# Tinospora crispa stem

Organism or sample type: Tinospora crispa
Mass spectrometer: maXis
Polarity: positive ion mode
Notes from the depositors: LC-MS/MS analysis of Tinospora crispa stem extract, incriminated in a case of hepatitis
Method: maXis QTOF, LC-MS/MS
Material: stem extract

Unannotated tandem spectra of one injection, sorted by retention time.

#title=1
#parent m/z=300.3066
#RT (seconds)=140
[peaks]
91.052	42
93.068	13
95.083	21
97.100	29
98.912	12
100.074	11
101.069	13
103.075	100
107.083	16
109.068	13
109.100	31
111.112	22
113.095	19
117.094	43
121.100	33
124.120	21
125.096	26
131.104	36
135.119	20
145.120	28
159.136	17
160.927	14
162.852	11
163.151	14
173.153	12
190.874	12
200.801	11
202.855	29
208.884	13
215.198	14
219.210	14
224.914	15
227.917	13
230.914	23
236.950	12
240.973	18
$$$$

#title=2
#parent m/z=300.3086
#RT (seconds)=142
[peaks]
91.053	12
93.068	11
95.085	8
97.065	22
103.075	100
107.086	18
108.087	8
109.101	15
111.116	10
112.122	11
117.092	25
121.105	8
125.095	10
128.987	9
130.089	12
133.898	9
134.992	11
139.109	8
140.069	20
145.122	10
147.047	8
151.939	8
159.135	14
170.999	10
173.151	12
179.931	8
186.924	9
186.941	11
206.899	8
225.003	11
225.066	8
244.928	10
259.882	8
277.807	10
282.892	9
283.078	8
$$$$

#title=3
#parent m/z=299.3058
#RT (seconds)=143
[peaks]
95.086	40
95.123	16
97.065	27
97.100	23
101.062	30
102.060	22
103.074	100
109.100	34
112.958	24
114.920	28
117.091	64
121.099	31
125.133	23
125.907	21
131.108	20
135.116	17
136.923	18
145.121	37
155.080	27
158.920	17
175.985	27
207.109	23
208.878	19
208.939	26
210.886	29
217.000	18
220.878	22
222.904	18
224.918	23
233.940	29
241.964	23
267.165	22
269.834	21
270.888	20
280.008	19
286.884	17
$$$$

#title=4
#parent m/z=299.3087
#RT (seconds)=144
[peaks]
93.070	49
95.084	55
96.938	25
98.872	16
103.076	100
105.073	37
107.086	26
109.101	72
111.079	25
111.119	37
113.984	31
117.093	60
117.137	12
121.099	19
126.139	18
131.106	31
135.115	61
139.112	37
140.918	22
153.128	35
154.912	25
157.003	16
159.085	18
159.139	16
171.081	24
178.166	25
179.880	24
180.984	25
214.863	14
214.929	15
218.932	16
257.984	20
258.890	17
262.931	25
280.833	21
285.805	11
$$$$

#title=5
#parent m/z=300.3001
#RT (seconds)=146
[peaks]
89.059	13
91.052	18
93.070	45
95.083	36
97.065	19
97.102	78
101.059	20
103.075	100
104.083	31
107.083	20
109.104	60
111.086	20
111.117	19
117.091	71
121.096	16
125.096	20
126.876	18
131.001	21
131.105	47
131.978	18
135.118	61
136.951	18
143.998	24
146.124	16
155.106	17
163.146	45
190.870	17
208.876	16
209.089	18
214.917	16
226.893	17
231.871	17
234.894	19
235.819	20
262.931	17
264.916	20
$$$$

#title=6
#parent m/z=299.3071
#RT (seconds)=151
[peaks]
93.072	11
95.086	15
97.063	16
103.074	76
104.080	9
107.085	40
109.100	11
109.873	10
117.090	100
121.098	18
125.027	12
131.107	10
135.116	11
137.132	13
141.898	9
144.870	13
145.118	12
159.137	12
165.128	11
169.877	11
191.181	14
202.839	13
203.001	14
215.057	12
215.810	11
218.870	11
220.883	11
224.114	12
231.884	13
236.903	11
238.904	13
240.883	15
245.836	13
263.934	12
266.263	12
285.167	10
$$$$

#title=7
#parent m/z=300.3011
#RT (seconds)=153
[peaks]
89.058	17
95.087	25
97.065	29
97.101	38
101.096	15
103.075	100
104.086	30
107.084	33
108.092	17
109.100	12
111.079	32
115.074	13
116.962	17
116.988	17
117.092	25
121.099	18
123.080	12
123.116	14
131.110	17
135.117	38
139.087	12
145.098	17
149.095	12
154.915	14
155.142	12
163.156	16
166.886	16
198.878	11
201.185	16
208.019	12
208.899	11
224.911	16
225.078	16
226.920	19
239.818	11
287.124	12
$$$$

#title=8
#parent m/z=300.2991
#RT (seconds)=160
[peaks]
93.073	20
95.082	32
97.062	20
101.013	18
103.075	100
104.077	13
107.084	38
109.100	47
117.089	49
120.089	13
121.100	33
126.099	20
127.110	19
128.872	28
139.112	16
145.130	17
150.098	19
160.141	18
178.872	14
178.963	13
187.169	17
190.914	24
193.954	23
196.873	16
198.876	12
214.019	13
218.900	12
219.210	13
225.901	22
229.219	19
235.117	14
239.092	15
246.847	18
275.923	26
283.792	19
300.302	14
$$$$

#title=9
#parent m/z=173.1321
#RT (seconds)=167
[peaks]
92.898	17
93.924	3
94.961	7
97.979	15
101.008	6
112.064	7
113.104	15
114.091	100
114.870	4
115.094	17
123.936	8
124.155	3
129.892	4
130.979	8
138.977	7
145.061	4
157.204	7
160.072	6
169.946	11
$$$$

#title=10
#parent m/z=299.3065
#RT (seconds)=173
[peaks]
93.070	37
94.072	22
95.085	84
97.101	19
103.076	100
104.079	20
105.070	23
109.102	28
111.080	14
117.067	8
117.090	96
118.093	22
121.103	39
122.103	8
123.122	20
131.108	13
135.075	5
137.133	24
139.115	15
146.136	31
147.901	17
158.925	16
174.872	13
179.882	13
187.034	18
191.183	13
199.922	18
205.941	17
227.018	13
230.869	12
242.868	14
244.916	19
246.886	21
263.934	25
265.040	11
$$$$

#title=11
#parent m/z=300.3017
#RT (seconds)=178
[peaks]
93.066	20
97.101	29
101.098	29
103.075	100
104.077	18
107.084	35
109.100	16
111.116	30
115.865	18
117.091	37
121.108	22
122.106	28
125.095	18
128.873	18
131.000	17
131.106	32
135.118	14
138.088	10
149.138	14
150.915	23
160.987	22
166.864	18
180.019	16
192.910	16
197.021	28
202.955	16
205.072	16
207.888	14
209.929	21
229.072	22
235.879	13
238.952	22
244.921	10
262.882	13
268.994	26
300.303	12
$$$$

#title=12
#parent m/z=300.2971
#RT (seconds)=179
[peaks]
89.059	18
90.903	19
95.085	32
97.104	29
101.060	27
103.076	47
104.079	16
105.069	24
108.961	15
109.100	28
111.087	30
112.121	18
117.090	100
118.093	37
125.095	32
128.989	16
131.108	59
135.115	19
135.130	15
137.919	27
141.863	20
141.951	31
145.125	22
149.130	27
152.863	15
159.141	22
172.862	20
180.888	20
197.933	28
207.871	20
215.189	25
218.873	25
218.939	17
281.844	20
286.066	16
300.300	24
$$$$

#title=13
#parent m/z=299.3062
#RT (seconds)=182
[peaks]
89.059	13
93.071	14
96.090	16
98.069	15
98.098	22
103.075	100
104.081	14
107.086	56
109.101	15
110.102	22
114.949	16
117.091	80
118.095	12
124.048	18
125.973	14
127.888	11
132.099	13
139.111	15
140.070	12
140.915	16
164.918	15
164.946	18
165.036	14
168.918	18
171.881	24
175.066	13
177.162	13
183.115	11
189.063	11
192.882	16
202.891	12
214.911	11
224.917	13
229.216	11
231.088	14
256.860	13
$$$$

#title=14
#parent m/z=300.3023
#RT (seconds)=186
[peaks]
91.054	12
93.068	17
95.087	25
97.065	14
97.101	31
103.052	18
103.075	100
110.112	13
111.081	31
111.115	34
113.058	14
115.074	12
117.091	53
121.101	48
124.989	12
125.023	29
125.098	34
127.109	18
129.092	14
131.106	14
135.114	39
139.108	42
149.133	12
152.003	18
153.127	19
163.143	19
170.908	13
173.931	12
185.088	23
201.917	12
202.872	14
204.938	15
211.881	12
239.886	15
242.955	24
247.084	13
$$$$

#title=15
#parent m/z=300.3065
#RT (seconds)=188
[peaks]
91.057	39
93.071	31
100.969	24
103.075	83
107.084	20
109.100	46
110.104	26
111.081	77
111.118	30
112.122	24
117.042	15
117.090	100
119.001	18
123.118	27
125.097	32
126.166	16
130.932	30
131.118	26
133.113	23
135.006	21
139.120	21
145.122	29
159.873	18
168.917	33
177.942	30
178.927	26
187.168	30
189.943	28
192.917	31
201.180	15
209.191	27
222.907	22
232.991	23
246.919	28
257.262	24
288.939	20
$$$$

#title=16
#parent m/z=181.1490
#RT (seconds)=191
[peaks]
91.051	14
96.939	19
97.968	100
98.910	9
98.963	33
100.078	16
100.933	45
112.085	40
114.951	21
118.078	20
120.894	10
126.981	23
128.939	19
128.959	11
131.972	17
134.992	17
136.112	17
$$$$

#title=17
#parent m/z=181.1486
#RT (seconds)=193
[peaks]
97.013	5
97.968	100
98.961	15
100.934	46
108.959	16
109.978	12
114.006	5
114.076	3
121.021	8
121.037	4
121.087	11
143.978	6
$$$$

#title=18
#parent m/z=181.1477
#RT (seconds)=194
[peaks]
95.971	9
97.967	100
98.039	5
98.967	5
98.985	12
100.934	14
110.095	11
112.085	15
113.963	15
116.971	15
120.954	29
130.955	16
134.974	14
138.113	4
138.948	17
141.007	16
152.973	18
$$$$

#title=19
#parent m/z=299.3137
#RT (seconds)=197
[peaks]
91.054	22
97.072	14
97.097	37
103.075	100
104.076	40
105.081	18
107.072	8
108.950	8
109.092	22
111.081	18
111.118	9
117.091	80
121.017	8
121.102	17
125.061	12
131.106	13
136.903	32
137.096	13
149.169	6
155.861	12
165.163	17
173.154	22
178.008	17
183.979	16
185.013	12
189.881	18
190.874	11
192.923	10
195.110	20
195.897	17
197.114	12
209.090	25
240.949	18
263.970	13
265.253	18
278.295	7
$$$$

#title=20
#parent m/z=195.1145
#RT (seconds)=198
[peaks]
106.027	8
106.076	26
107.047	100
110.975	21
112.974	29
116.996	13
124.142	6
125.967	25
132.960	18
135.043	44
138.967	15
144.854	10
155.009	15
189.974	4
$$$$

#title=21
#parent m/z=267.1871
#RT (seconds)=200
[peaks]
91.052	30
108.081	25
116.046	27
117.957	18
134.977	22
136.076	25
138.091	30
145.016	24
146.902	25
150.028	22
153.103	29
163.040	24
165.070	20
165.134	27
169.101	25
169.871	21
169.931	25
177.138	100
178.145	22
179.113	28
185.928	28
189.139	64
190.142	28
192.145	28
192.840	22
195.063	19
196.829	18
200.929	21
206.164	95
207.148	20
208.903	18
210.936	20
224.179	60
236.844	30
250.154	47
251.156	29
$$$$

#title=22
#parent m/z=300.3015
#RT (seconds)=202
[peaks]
85.055	19
85.081	20
91.052	24
93.070	31
95.089	65
97.062	31
97.100	28
101.092	29
103.077	46
107.086	39
111.079	37
114.091	33
114.968	27
117.092	100
120.078	31
121.102	72
130.928	19
131.971	22
133.103	27
135.116	38
140.066	22
141.124	34
145.122	33
163.149	24
164.889	26
176.929	28
187.170	21
202.875	26
203.885	24
203.976	29
204.952	37
226.897	29
233.992	38
237.044	24
244.884	24
265.248	23
$$$$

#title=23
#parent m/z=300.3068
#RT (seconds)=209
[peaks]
93.070	11
95.089	21
103.076	95
109.102	41
111.114	29
117.092	64
119.896	6
120.087	22
121.101	100
123.119	14
127.010	9
131.104	13
131.927	8
132.978	20
135.118	32
138.885	11
140.003	23
140.069	23
150.992	27
156.000	21
164.152	19
201.123	15
202.870	16
205.076	17
206.897	27
208.000	29
215.903	29
227.091	16
229.075	31
229.211	18
230.900	11
236.886	26
243.238	19
246.119	19
261.910	18
266.094	6
$$$$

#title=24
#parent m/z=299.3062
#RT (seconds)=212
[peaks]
93.068	26
95.088	26
96.083	21
97.101	31
97.115	18
97.967	14
98.102	20
103.076	100
107.084	30
109.050	15
109.100	45
111.115	16
111.130	32
115.074	18
117.088	26
121.101	22
125.095	14
131.106	47
145.120	14
149.136	19
151.085	20
161.132	19
164.919	15
169.929	15
192.151	21
195.108	15
200.957	19
202.893	11
203.933	22
204.835	12
214.916	19
219.871	21
220.976	23
224.883	15
228.994	11
244.883	24
$$$$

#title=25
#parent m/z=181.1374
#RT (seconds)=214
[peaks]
92.989	24
94.065	16
94.959	14
95.090	7
96.933	7
96.962	5
97.079	10
97.968	45
98.092	9
100.932	68
109.036	7
109.071	14
110.060	17
112.954	10
113.965	18
118.942	19
123.053	29
123.094	21
124.066	12
125.073	18
134.058	14
134.940	13
136.053	17
136.994	6
137.073	49
137.130	8
138.076	20
150.076	18
151.085	24
153.146	18
156.940	20
159.010	19
164.133	23
166.110	95
168.071	5
181.134	100
$$$$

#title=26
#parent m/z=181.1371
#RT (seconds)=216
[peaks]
92.056	17
92.964	12
94.026	17
96.064	18
97.040	15
97.969	57
99.935	15
100.930	13
105.077	16
106.051	18
106.065	14
109.051	12
109.076	11
110.125	4
111.953	9
118.945	18
121.088	17
123.090	22
123.894	13
131.073	16
131.973	12
134.989	15
136.022	7
136.879	20
137.032	6
137.071	28
138.074	17
148.080	9
151.088	41
153.195	5
158.918	18
164.107	14
165.099	20
165.858	5
166.111	100
181.133	30
$$$$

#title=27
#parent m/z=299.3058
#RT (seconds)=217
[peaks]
89.059	18
91.067	16
95.085	45
96.086	15
97.097	17
99.076	19
101.057	17
103.075	100
107.086	28
107.906	15
111.080	31
111.116	43
117.092	44
121.101	40
123.043	21
123.116	25
125.096	47
133.116	19
135.118	20
140.918	22
143.879	19
145.118	14
171.873	17
174.875	16
177.028	19
190.042	17
192.869	15
195.113	20
195.982	16
205.921	18
212.000	19
213.925	20
233.914	20
238.897	14
262.935	17
294.879	16
$$$$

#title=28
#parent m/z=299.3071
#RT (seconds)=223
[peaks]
93.071	62
95.081	15
97.101	21
103.074	97
107.085	21
110.103	52
111.117	22
117.090	100
119.085	22
121.104	37
123.119	16
127.104	23
131.104	47
141.860	24
148.934	18
149.129	22
154.915	22
159.136	27
159.983	15
161.032	27
164.896	17
185.931	18
186.033	27
192.906	24
194.941	21
198.943	20
201.188	18
203.892	29
212.867	26
230.927	24
233.118	29
262.936	21
272.902	19
276.978	18
278.896	16
293.793	18
$$$$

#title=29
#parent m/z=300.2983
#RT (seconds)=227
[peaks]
93.069	14
95.088	16
97.063	28
97.101	30
99.080	13
100.084	21
103.075	100
105.071	11
107.088	26
108.088	12
111.079	16
117.090	73
121.102	22
129.090	27
135.115	10
136.904	12
138.991	10
145.120	15
151.149	14
158.926	16
162.887	14
167.916	11
167.944	10
203.935	11
206.200	17
210.895	13
220.880	14
221.047	12
222.891	14
224.940	13
228.927	10
233.129	16
241.105	11
249.951	10
256.957	20
277.929	12
$$$$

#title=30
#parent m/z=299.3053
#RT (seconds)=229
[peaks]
93.067	16
95.086	47
97.101	18
97.967	18
101.060	17
101.937	14
103.074	69
107.084	16
109.033	16
109.101	16
111.079	24
117.090	100
117.930	25
118.093	17
121.098	28
125.094	21
136.121	18
139.112	20
145.896	20
149.130	31
153.901	17
158.926	20
163.151	44
164.966	18
172.887	15
180.868	16
185.927	21
200.877	22
236.948	15
240.847	15
240.916	17
243.228	25
244.962	16
260.930	27
264.902	16
282.888	18
$$$$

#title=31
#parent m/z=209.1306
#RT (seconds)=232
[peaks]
91.055	75
92.966	55
94.964	98
99.930	67
105.069	60
109.098	18
120.950	77
122.094	77
135.116	85
135.921	65
136.109	100
138.962	48
141.981	90
143.001	90
143.928	75
148.933	67
153.017	92
154.852	25
158.970	60
159.971	83
160.039	15
161.095	52
174.135	92
176.119	67
$$$$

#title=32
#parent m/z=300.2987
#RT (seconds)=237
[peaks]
91.054	16
93.071	13
95.082	50
97.102	32
101.061	22
103.053	13
103.075	100
107.084	17
109.101	38
111.076	21
114.090	12
115.111	15
117.090	94
121.102	26
123.116	19
131.107	43
135.111	15
137.135	23
139.110	23
154.973	23
167.089	14
175.147	19
179.882	20
185.930	20
192.884	22
192.912	19
200.896	17
202.893	17
213.877	20
215.104	20
235.879	16
257.251	24
271.886	17
282.219	17
296.864	14
297.795	15
$$$$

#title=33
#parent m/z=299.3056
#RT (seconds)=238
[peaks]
91.053	16
93.071	17
95.084	58
97.102	43
103.075	94
107.087	20
109.099	15
111.081	15
111.117	17
113.964	21
117.069	17
117.090	100
118.092	17
121.100	38
123.106	12
125.093	10
125.132	13
131.105	10
134.904	12
135.116	27
137.056	7
139.110	18
158.926	16
159.138	32
163.148	17
180.088	13
181.172	9
190.971	12
196.038	12
209.187	10
225.130	20
236.902	17
249.931	17
252.848	12
263.157	9
267.336	8
$$$$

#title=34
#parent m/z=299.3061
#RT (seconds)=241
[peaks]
93.069	24
95.085	31
97.064	24
101.096	11
103.075	100
104.081	12
107.087	31
109.102	11
110.106	15
112.990	16
115.110	22
117.090	95
121.102	20
123.117	24
124.117	15
131.105	23
136.132	12
139.112	14
141.000	16
153.125	15
156.894	18
163.146	30
166.946	21
168.925	12
177.020	13
186.889	18
195.108	13
203.102	14
205.051	12
210.068	12
225.886	23
240.952	12
245.874	17
252.878	12
257.253	12
265.021	13
$$$$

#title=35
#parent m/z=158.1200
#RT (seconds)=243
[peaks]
96.053	14
96.080	72
96.104	8
96.120	10
97.090	34
98.097	100
101.048	40
110.060	24
113.963	31
117.056	29
122.095	53
125.081	26
126.070	13
128.934	26
138.088	15
$$$$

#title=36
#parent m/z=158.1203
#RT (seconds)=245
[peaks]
93.071	15
96.083	20
96.938	22
98.060	23
98.096	100
99.100	19
100.074	23
100.933	25
106.067	20
107.072	12
117.058	20
122.095	30
123.082	6
125.081	13
136.044	15
140.106	19
140.174	5
$$$$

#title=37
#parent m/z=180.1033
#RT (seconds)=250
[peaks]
91.052	20
92.946	34
97.967	100
105.966	27
107.068	23
113.967	33
118.942	36
123.893	18
125.068	25
128.937	37
130.979	17
141.066	27
141.985	25
158.906	15
160.997	5
163.031	23
175.056	7
$$$$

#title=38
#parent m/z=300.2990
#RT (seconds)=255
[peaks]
91.052	56
95.086	84
96.088	18
97.066	24
101.056	25
102.946	11
102.959	9
103.074	100
107.085	42
109.101	31
111.085	30
115.077	22
117.090	82
119.099	15
121.101	31
125.093	17
133.948	18
140.067	42
140.982	13
145.123	24
159.135	28
162.924	27
167.139	15
174.910	31
178.914	26
190.878	14
194.956	22
196.896	16
202.863	19
219.937	28
223.092	23
235.889	27
244.922	23
247.239	27
262.033	16
283.861	23
$$$$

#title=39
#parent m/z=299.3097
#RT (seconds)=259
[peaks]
93.071	14
95.084	25
97.065	9
103.075	100
104.078	26
107.086	29
108.092	9
112.123	12
117.090	24
121.100	12
122.105	14
128.955	14
131.104	24
135.116	11
140.068	7
143.089	6
145.121	14
154.068	10
156.889	7
161.949	15
162.924	12
163.147	9
176.942	11
182.915	13
196.884	13
201.085	5
215.180	5
215.233	13
235.182	5
238.895	8
243.896	5
244.899	6
254.098	15
262.014	6
262.861	8
270.979	8
$$$$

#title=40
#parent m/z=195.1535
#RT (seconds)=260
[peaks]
94.964	23
105.068	27
107.047	100
107.928	7
108.960	14
111.971	17
118.915	20
119.976	15
122.098	15
123.093	17
124.097	28
125.023	24
126.008	10
126.084	35
135.046	9
140.046	19
142.914	19
146.092	30
147.081	19
152.129	22
156.960	23
162.109	24
165.103	14
167.916	17
178.144	14
179.117	19
180.125	15
195.150	52
$$$$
